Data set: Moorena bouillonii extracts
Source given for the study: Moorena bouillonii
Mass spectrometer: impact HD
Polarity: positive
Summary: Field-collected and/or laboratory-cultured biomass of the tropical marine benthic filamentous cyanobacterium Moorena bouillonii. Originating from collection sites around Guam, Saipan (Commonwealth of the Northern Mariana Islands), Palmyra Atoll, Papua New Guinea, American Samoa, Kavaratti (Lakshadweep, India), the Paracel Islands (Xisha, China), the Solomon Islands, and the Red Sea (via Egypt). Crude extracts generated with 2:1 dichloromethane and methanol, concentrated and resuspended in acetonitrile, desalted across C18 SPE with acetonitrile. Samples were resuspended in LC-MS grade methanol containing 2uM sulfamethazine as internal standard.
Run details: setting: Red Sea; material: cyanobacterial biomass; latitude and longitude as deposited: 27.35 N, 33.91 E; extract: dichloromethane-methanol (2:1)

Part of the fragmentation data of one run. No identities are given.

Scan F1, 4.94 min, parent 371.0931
strong (>30%): 284.997 266.985 299.051
medium (5-30%): 268.965 283.016 285.999 73.014 281.038 300.051 355.061 303.012 267.987 132.040 250.950 91.027 286.994 265.005 269.964
weak (<5%): 304.008 301.049 168.038 225.026

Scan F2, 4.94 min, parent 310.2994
strong (>30%): 228.216
medium (5-30%): 310.301 229.220
weak (<5%): 102.064 88.044

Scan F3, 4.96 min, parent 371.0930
strong (>30%): 284.997 266.986 299.051 268.965
medium (5-30%): 285.999 73.014 283.020 281.036 267.985 303.006 132.041 149.021 269.965 300.053 286.991 270.965 355.062
weak (<5%): 91.024 114.026 167.037 169.015 357.058

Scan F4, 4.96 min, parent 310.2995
strong (>30%): 228.216
medium (5-30%): 310.299 229.219
weak (<5%): 102.063 116.080 88.045

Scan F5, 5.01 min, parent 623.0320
strong (>30%): 623.032 540.004 477.985 558.015
medium (5-30%): 393.964 475.989 455.983 415.966 413.971 331.944 541.006 289.930 351.951 457.978 269.924
weak (<5%): 353.946 478.986 287.936 373.956 395.958 290.914 333.939

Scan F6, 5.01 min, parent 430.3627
strong (>30%): 130.097
medium (5-30%): 430.364 332.285 133.075 147.094 135.091 107.057 131.100 119.058 93.040 105.041 121.074 158.133 333.287 161.110 182.134 91.024 81.038 95.057 79.022
weak (<5%): 131.060 145.078

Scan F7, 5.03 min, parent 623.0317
strong (>30%): 623.031 540.004 477.986
medium (5-30%): 558.015 475.989 393.963 455.982 413.970 415.966 331.944 541.007 351.951 289.931 457.979
weak (<5%): 287.935 269.924 290.915 353.947 478.986 373.956 333.939 395.961

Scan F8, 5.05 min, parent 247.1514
strong (>30%): 124.061
medium (5-30%): 148.063 165.093 107.035 83.029 131.059

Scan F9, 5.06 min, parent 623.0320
strong (>30%): 623.032 540.004 477.985 558.015
medium (5-30%): 393.964 475.990 455.983 413.971 415.967 331.943 541.008 351.951 289.931 457.979
weak (<5%): 353.947 291.927 478.983 373.958 290.916 269.924 333.941 287.936

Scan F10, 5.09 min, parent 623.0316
strong (>30%): 623.032 540.004 477.986 558.015
medium (5-30%): 393.964 475.989 455.983 413.971 415.966 331.944 541.006 351.951 289.931 457.979 353.946
weak (<5%): 329.948 373.956 478.984 287.935 290.915 269.923 291.926

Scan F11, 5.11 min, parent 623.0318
strong (>30%): 623.031 540.004 477.985
medium (5-30%): 558.014 393.963 475.989 455.983 415.966 413.972 331.944 541.006 351.951 289.930 457.979
weak (<5%): 353.946 287.936 478.984 373.955 291.926 290.915

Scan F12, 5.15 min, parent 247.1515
strong (>30%): 124.060
medium (5-30%): 148.061 165.090 186.086 125.060

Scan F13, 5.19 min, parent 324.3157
strong (>30%): 242.233
medium (5-30%): 243.235 324.318

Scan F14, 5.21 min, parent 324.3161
strong (>30%): 242.233
medium (5-30%): 324.314 243.241 88.044

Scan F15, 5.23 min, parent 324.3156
strong (>30%): 242.232
medium (5-30%): 243.236 324.315 88.044
weak (<5%): 83.053 256.243

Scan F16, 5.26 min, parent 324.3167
strong (>30%): 242.232
medium (5-30%): 324.315 243.234
weak (<5%): 102.062 74.026

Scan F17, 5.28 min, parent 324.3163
strong (>30%): 242.232
medium (5-30%): 324.314 243.237
weak (<5%): 88.045

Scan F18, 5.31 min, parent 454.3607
strong (>30%): 454.361
weak (<5%): 401.221 130.096 159.093 452.346 358.300 134.031 402.224 105.038

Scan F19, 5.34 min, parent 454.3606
strong (>30%): 454.361
weak (<5%): 130.098 401.216 345.150

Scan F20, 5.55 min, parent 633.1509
strong (>30%): 559.269 619.292 633.150
medium (5-30%): 587.265 560.272 620.294 473.231 357.057 459.213
weak (<5%): 531.236 299.051 588.263 485.232 356.059 223.047 503.239 549.281 605.280 301.050

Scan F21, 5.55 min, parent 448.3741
strong (>30%): 130.097
medium (5-30%): 448.372 131.100 81.038 350.293 133.075 182.134 91.022 147.092 109.073 161.108 93.037 121.073 351.304 145.080
weak (<5%): 388.356 105.040 95.054

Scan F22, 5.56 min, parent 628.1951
strong (>30%): 355.061 299.049 223.047 284.997 356.063
medium (5-30%): 225.026 359.019 371.092 357.058 625.036 266.985 224.045 300.051 281.037 372.096 360.020 297.072 331.078 285.999 429.082 167.033 373.074

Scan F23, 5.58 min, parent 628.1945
strong (>30%): 355.060 223.046 299.050 356.062 284.997
medium (5-30%): 225.027 371.093 357.059 359.020 266.985 285.995 300.051 360.020 281.039 429.084 625.040 167.033 341.007 224.048 301.045 331.082 372.094

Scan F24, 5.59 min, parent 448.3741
strong (>30%): 130.097
medium (5-30%): 448.372 131.101 318.266 350.297 93.039 95.056 360.018 158.133
weak (<5%): 351.304 135.093 165.066 361.019 119.058 225.024 308.281 133.076 105.042 123.091 161.111 91.025 81.037

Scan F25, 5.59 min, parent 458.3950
strong (>30%): 130.097
medium (5-30%): 360.316 458.394 131.101 121.075 361.318 95.056 109.075 107.056 133.075 147.094
weak (<5%): 161.112 93.041 81.038 149.107 182.134 91.023 186.164 329.274 79.022 455.298 119.057

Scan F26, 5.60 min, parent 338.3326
strong (>30%): 256.249
medium (5-30%): 338.332 257.253
weak (<5%): 102.062 88.045

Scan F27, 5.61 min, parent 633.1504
strong (>30%): 633.150
medium (5-30%): 357.058 223.047 356.061 301.049 355.061 286.995
weak (<5%): 373.090 225.041 299.049 284.998 285.998 358.060 359.022 300.050 361.015 224.047 372.093 302.049 360.020 227.023 359.051

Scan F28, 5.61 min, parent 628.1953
strong (>30%): 355.061 223.047 299.050 284.997 356.062
medium (5-30%): 359.020 371.091 357.059 225.026 300.051 266.986 224.047 285.997 281.037 429.083 167.034 297.072 373.077 360.020 286.995 301.048 372.091

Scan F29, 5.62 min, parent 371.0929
strong (>30%): 284.997 266.984
medium (5-30%): 299.047 73.014 268.966 285.996 269.966 250.948 303.010 300.050 286.989 167.034 267.984 147.042 265.006 355.060 93.039 283.025 281.041

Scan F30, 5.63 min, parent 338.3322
strong (>30%): 256.249
medium (5-30%): 338.332 257.253
weak (<5%): 88.045 102.062

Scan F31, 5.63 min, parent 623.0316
strong (>30%): 623.032 540.004 477.985
medium (5-30%): 558.015 393.963 475.990 455.983 413.971 415.966 331.944 541.006 351.951 289.931 457.977
weak (<5%): 353.946 478.984

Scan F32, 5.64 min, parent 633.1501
strong (>30%): 633.150
medium (5-30%): 357.060 355.060 356.063 223.047 299.050
weak (<5%): 284.997 301.048 361.016 224.047 358.059 225.042 300.051 73.013 373.089 286.998 149.021 281.040 283.037 360.017 285.998 359.017

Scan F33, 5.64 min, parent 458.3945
strong (>30%): 130.097
medium (5-30%): 360.318 458.391 131.099 121.075 93.040
weak (<5%): 95.056 361.319 133.077 81.037 109.072 149.108 119.057 186.168 147.096 135.092 161.109 189.144 91.023 105.041 123.090

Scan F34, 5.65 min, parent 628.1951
strong (>30%): 355.061 223.047 299.050 356.062 284.997
medium (5-30%): 359.021 225.028 371.092 357.060 224.048 300.051 360.020 429.083 281.038 285.997 266.984 297.071 341.008 167.035 73.013 372.092 149.021

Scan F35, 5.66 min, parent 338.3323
strong (>30%): 256.249
medium (5-30%): 338.332 257.253
weak (<5%): 102.062 88.045

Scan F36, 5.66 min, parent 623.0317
strong (>30%): 623.032 540.004 477.985
medium (5-30%): 558.015 475.990 455.982 393.963 413.970 415.966 541.006 331.944 351.952 289.930
weak (<5%): 457.979 353.948 269.923 395.958 125.965

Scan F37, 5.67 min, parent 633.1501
strong (>30%): 633.150
medium (5-30%): 357.059 355.062 223.048 356.062 301.048
weak (<5%): 299.051 286.995 300.049 358.059 360.020 225.030 285.999 227.025 359.019 361.017 224.049 373.085 372.094 284.997 359.049 149.022

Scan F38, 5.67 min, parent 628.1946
strong (>30%): 355.061 299.050 223.047 284.997 356.062 225.027
medium (5-30%): 359.021 371.093 357.060 281.038 429.084 300.050 360.020 224.049 285.999 266.985 149.020 341.008 361.018 625.039 167.034 73.013

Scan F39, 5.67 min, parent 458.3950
strong (>30%): 130.097
medium (5-30%): 360.318 458.394 131.101 361.321 107.056 121.075
weak (<5%): 81.038 105.042 109.073 161.110 133.075 93.039 95.054 456.373 119.058 182.132 147.092 91.023 67.020 362.329 149.110

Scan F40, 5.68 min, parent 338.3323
strong (>30%): 256.249
medium (5-30%): 338.332 257.253
weak (<5%): 88.044 102.063

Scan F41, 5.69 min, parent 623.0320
strong (>30%): 623.031 540.004
medium (5-30%): 477.985 558.014 475.990 393.963 455.984 415.966 413.969 331.943 541.007 351.951 457.979
weak (<5%): 289.932 373.956 269.923 353.948 478.983

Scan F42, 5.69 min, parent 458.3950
strong (>30%): 130.097
medium (5-30%): 360.317 458.392 361.325 93.038 107.055 147.094 131.101 456.378 79.021 109.072
weak (<5%): 121.073 81.037 175.126 91.023 119.057 135.090 95.059

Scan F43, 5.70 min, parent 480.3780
strong (>30%): 480.376
medium (5-30%): 166.030
weak (<5%): 181.063

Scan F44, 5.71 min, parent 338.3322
strong (>30%): 256.249
medium (5-30%): 338.332 257.253
weak (<5%): 88.045 102.062

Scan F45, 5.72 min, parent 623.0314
strong (>30%): 623.032 540.004 477.986
medium (5-30%): 558.015 393.964 475.990 455.983 415.966 413.971 331.943 541.007 351.951
weak (<5%): 457.980 289.931 269.924 353.948 559.018 373.956

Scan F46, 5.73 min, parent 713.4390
strong (>30%): 403.108 435.134
medium (5-30%): 417.123 404.109 313.106 418.124 375.115 299.088 385.092 343.082 314.113 367.084 331.113
weak (<5%): 391.148 436.140 399.106 357.097 711.415 339.087 419.137 268.068 315.086

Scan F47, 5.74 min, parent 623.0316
strong (>30%): 623.031 540.004 477.985
medium (5-30%): 558.016 393.964 475.989 455.982 413.970 331.944 415.966 541.007 351.951 289.930 457.978
weak (<5%): 269.924 290.914 353.947 478.983 395.959 125.966

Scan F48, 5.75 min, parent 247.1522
strong (>30%): 124.061
medium (5-30%): 148.063 168.044 154.029 165.093 107.033 140.046 80.017 150.032

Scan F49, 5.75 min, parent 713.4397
strong (>30%): 403.107 417.127 435.135
medium (5-30%): 404.112 331.120 268.068 375.107 385.097 436.143 315.087 299.094 418.126 317.098 297.075 313.109 266.050 377.063 405.115 376.110 301.074

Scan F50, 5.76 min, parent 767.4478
strong (>30%): 457.116 425.091
medium (5-30%): 458.120 439.107 735.430 426.092 440.110 413.122 427.097 736.436 361.072
weak (<5%): 363.088 431.085 413.263 457.066

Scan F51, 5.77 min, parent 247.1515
strong (>30%): 124.061
medium (5-30%): 148.064 168.043 154.026 136.013 165.090 150.032 107.031
weak (<5%): 140.046 83.029 125.062 152.047 182.061 123.017 183.044

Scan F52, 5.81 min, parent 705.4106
strong (>30%): 427.106
medium (5-30%): 428.111 705.410 409.094 391.109
weak (<5%): 373.091 413.252 429.111 307.062 393.111 702.488 381.166 703.466 392.111 703.525 377.066 393.058 341.060 64.945 703.360 230.023 342.069

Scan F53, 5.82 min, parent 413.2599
strong (>30%): 413.259 301.128 188.996
medium (5-30%): 302.131 170.983 189.999 147.094 411.338 119.059

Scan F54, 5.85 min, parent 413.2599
strong (>30%): 413.259 301.129
medium (5-30%): 188.995 302.130 170.985
weak (<5%): 303.135 411.330

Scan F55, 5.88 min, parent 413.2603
strong (>30%): 413.261 301.130
medium (5-30%): 188.995 302.132 170.982
weak (<5%): 95.059

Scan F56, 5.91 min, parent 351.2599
strong (>30%): 270.266
medium (5-30%): 145.078 105.041 271.269 119.058 133.077 157.078 159.092 161.075 93.040 107.057 131.061 271.059 121.074 95.055 91.023 185.113 147.093 109.073 142.054 156.069 173.112

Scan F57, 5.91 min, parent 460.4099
strong (>30%): 130.097
medium (5-30%): 362.333 460.410 95.055 186.164 131.101 109.073 363.338
weak (<5%): 135.091 149.108 107.058 81.038 121.074 93.041 306.265 158.130

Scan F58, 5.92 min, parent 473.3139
strong (>30%): 361.183 305.119
medium (5-30%): 362.188 249.053 417.249 306.124
weak (<5%): 363.192 418.251 413.259 147.097 470.427 473.307 250.053

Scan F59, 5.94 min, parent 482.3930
strong (>30%): 482.393
weak (<5%): 109.073 193.066 159.099 480.505 181.064

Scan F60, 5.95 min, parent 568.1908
strong (>30%): 237.063 299.050 355.061 223.047 225.025
medium (5-30%): 300.052 284.997 356.062 281.039 238.064 301.049 149.023 357.061 239.061 167.035 285.997 359.019 371.091 415.032 109.072 360.022 282.042

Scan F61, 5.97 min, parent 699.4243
strong (>30%): 389.091
medium (5-30%): 390.093 329.067 421.118 343.083 355.082 347.079 302.078
weak (<5%): 361.095 330.073 301.070 391.095 371.082 309.075 356.085 387.109 284.068 327.088 311.281 134.071 285.070 283.059

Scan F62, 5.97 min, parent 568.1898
strong (>30%): 237.063 299.051 355.062 223.046 225.028
medium (5-30%): 238.064 281.039 356.059 284.997 300.048 301.049 359.020 239.075 149.020 224.048 371.098 167.034 357.059 415.029 195.102 73.014 207.016

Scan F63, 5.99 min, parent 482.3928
strong (>30%): 482.393
weak (<5%): 168.042 151.052 480.233 223.075
